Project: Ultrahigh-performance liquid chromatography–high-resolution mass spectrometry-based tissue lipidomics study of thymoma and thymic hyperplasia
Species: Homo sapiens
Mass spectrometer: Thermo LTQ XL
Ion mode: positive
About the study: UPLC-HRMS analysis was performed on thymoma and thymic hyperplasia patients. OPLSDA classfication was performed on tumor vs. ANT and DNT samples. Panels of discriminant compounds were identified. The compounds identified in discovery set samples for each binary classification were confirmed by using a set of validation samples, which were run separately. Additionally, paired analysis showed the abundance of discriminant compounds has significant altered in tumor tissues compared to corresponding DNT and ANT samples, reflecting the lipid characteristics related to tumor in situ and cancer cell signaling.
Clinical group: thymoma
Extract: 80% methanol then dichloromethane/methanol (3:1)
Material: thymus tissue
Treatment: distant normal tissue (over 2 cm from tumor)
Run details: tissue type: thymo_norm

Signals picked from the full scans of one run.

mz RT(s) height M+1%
675.494 845 7.5e3 42
331.340 845 4.9e3 -
384.317 845 4.8e3 -
729.561 845 4.1e3 -
791.678 845 3.3e3 -
385.359 846 7.3e3 -
966.250 846 4.4e3 -
809.660 846 4.3e3 -
471.451 846 3.6e3 -
362.326 846 3.4e3 -
788.541 846 3.1e3 -
429.417 847 1.7e4 -
429.420 847 1.3e4 -
413.266 847 7.1e3 -
174.128 847 6.4e3 -
384.313 847 5.4e3 -
799.871 847 4.4e3 -
724.607 848 3.4e3 -
113.071 849 3.0e3 -
198.098 850 1.0e4 -
471.414 850 4.9e3 -
283.283 850 3.6e3 -
333.334 850 3.2e3 -
736.542 850 3.0e3 -
896.711 851 3.8e4 60
199.969 851 7.5e3 -
429.455 851 5.0e3 -
901.664 851 4.3e3 81
835.665 851 3.6e3 -
516.425 851 3.2e3 -
241.568 851 3.0e3 -
924.742 852 2.0e4 82
891.884 852 1.8e4 48
385.342 852 5.7e3 -
845.876 852 4.4e3 62
845.888 852 4.0e3 68
428.391 852 3.5e3 -
355.368 852 3.3e3 -
384.327 853 9.3e3 -
842.661 853 4.8e3 -
124.039 853 4.0e3 -
785.651 853 3.8e3 -
279.094 853 3.5e3 -
199.966 854 8.7e3 -
1068.876 854 7.3e3 -
676.678 854 6.7e3 -
966.261 854 5.1e3 -
1046.895 854 4.4e3 -
810.678 854 4.4e3 -
799.852 854 4.1e3 -
722.628 854 3.6e3 -
339.338 854 3.4e3 -
139.050 854 3.1e3 -
701.511 855 4.5e4 38
681.605 855 5.1e3 -
810.652 855 4.8e3 -
198.091 856 1.3e4 -
338.329 856 1.2e4 -
750.623 856 3.5e3 -
724.607 857 3.7e3 -
858.635 857 3.3e3 -
130.122 857 3.2e3 -
618.411 857 3.2e3 -
384.356 858 2.3e4 -
774.599 858 8.9e3 62
384.323 858 7.1e3 -
338.335 858 6.9e3 -
1094.891 858 5.3e3 -
754.657 858 4.6e3 -
338.322 858 4.5e3 -
824.615 858 4.0e3 -
736.607 858 3.5e3 -
784.664 859 1.8e4 36
727.525 859 1.7e4 49
737.565 859 5.2e3 71
774.612 859 4.6e3 -
760.643 860 2.6e4 49
711.552 860 2.3e4 38
675.675 860 1.4e4 -
429.449 860 6.8e3 -
151.035 860 5.9e3 -
488.394 860 5.3e3 -
592.601 860 4.8e3 -
753.542 860 3.7e3 -
553.601 860 3.7e3 -
682.599 861 1.5e4 -
429.440 861 4.8e3 -
429.434 861 4.0e3 -
779.657 861 3.7e3 -
272.938 861 3.6e3 -
384.392 861 3.5e3 -
745.594 861 3.1e3 -
384.304 861 3.1e3 -
925.744 862 5.0e3 -
698.254 862 3.2e3 -
273.494 863 5.2e3 -
408.336 863 4.4e3 -
787.599 863 4.3e3 -
739.625 863 3.8e3 -
339.333 863 3.4e3 -
161.107 863 3.3e3 -
444.423 863 3.2e3 -
816.703 864 6.6e3 -
791.561 864 6.5e3 -
752.649 864 4.5e3 -
783.609 864 3.4e3 -
387.357 864 3.4e3 -
764.572 865 5.9e3 -
272.222 865 4.2e3 -
808.619 865 3.4e3 -
808.664 865 3.2e3 -
789.684 866 3.9e4 48
198.093 866 1.2e4 -
765.642 866 6.9e3 -
836.233 866 5.6e3 -
784.677 866 4.4e3 -
187.047 866 4.0e3 -
136.061 866 3.3e3 -
827.698 867 5.4e3 -
660.640 867 4.8e3 -
756.609 867 4.8e3 -
782.650 867 4.2e3 -
784.644 867 4.0e3 -
338.318 867 3.5e3 -
212.149 867 3.3e3 -
132.065 867 3.0e3 -
608.596 868 9.7e3 -
401.409 868 3.5e3 -
618.402 868 3.0e3 -
429.452 869 6.0e3 -
722.645 869 5.1e3 -
100.075 869 3.8e3 -
178.037 869 3.7e3 -
117.102 869 3.4e3 -
593.596 869 3.0e3 -
800.616 870 3.8e3 -
286.927 870 3.5e3 -
178.159 870 3.2e3 -
129.102 870 3.1e3 -
429.377 870 3.1e3 -
846.620 871 1.1e4 60
522.595 871 9.4e3 50
227.164 871 8.1e3 -
338.321 871 6.5e3 -
429.373 871 5.2e3 -
786.659 871 3.9e3 -
871.645 871 3.8e3 -
766.654 872 1.2e4 49
792.669 872 7.8e3 -
429.458 872 6.5e3 -
668.581 872 5.6e3 -
494.564 872 5.2e3 -
833.706 872 4.3e3 -
334.112 872 3.5e3 -
386.359 872 3.5e3 -
935.730 872 3.3e3 -
634.613 873 3.8e4 40
384.336 873 1.9e4 -
229.199 873 4.0e3 -
712.609 873 4.0e3 -
384.935 873 3.3e3 -
878.696 874 7.4e3 77
383.334 874 6.0e3 -
151.061 874 5.9e3 -
642.602 874 5.6e3 -
685.434 874 4.7e3 -
679.669 874 4.2e3 -
455.420 874 3.4e3 -
852.693 875 5.4e3 -
822.681 875 4.7e3 -
550.627 875 3.7e3 -
190.106 875 3.5e3 -
191.094 875 3.4e3 -
853.684 875 3.1e3 -
116.107 876 8.0e3 -
782.649 876 4.1e3 -
620.530 876 3.9e3 -
471.416 876 3.5e3 -
232.050 876 3.3e3 -
809.704 876 3.1e3 -
423.306 877 1.2e4 -
834.637 877 6.2e3 -
383.335 877 4.6e3 -
568.565 877 3.7e3 -
640.587 878 5.3e4 37
614.570 878 1.6e4 -
663.452 878 1.3e4 51
645.541 878 1.1e4 30
199.968 878 9.9e3 -
668.617 878 9.4e3 46
721.643 878 9.3e3 -
694.597 878 7.1e3 60
194.060 878 6.2e3 -
338.335 878 5.8e3 -
213.005 878 5.6e3 -
852.680 878 4.2e3 -
312.017 878 3.8e3 -
131.117 878 3.5e3 -
790.558 879 1.2e4 -
677.691 879 9.8e3 54
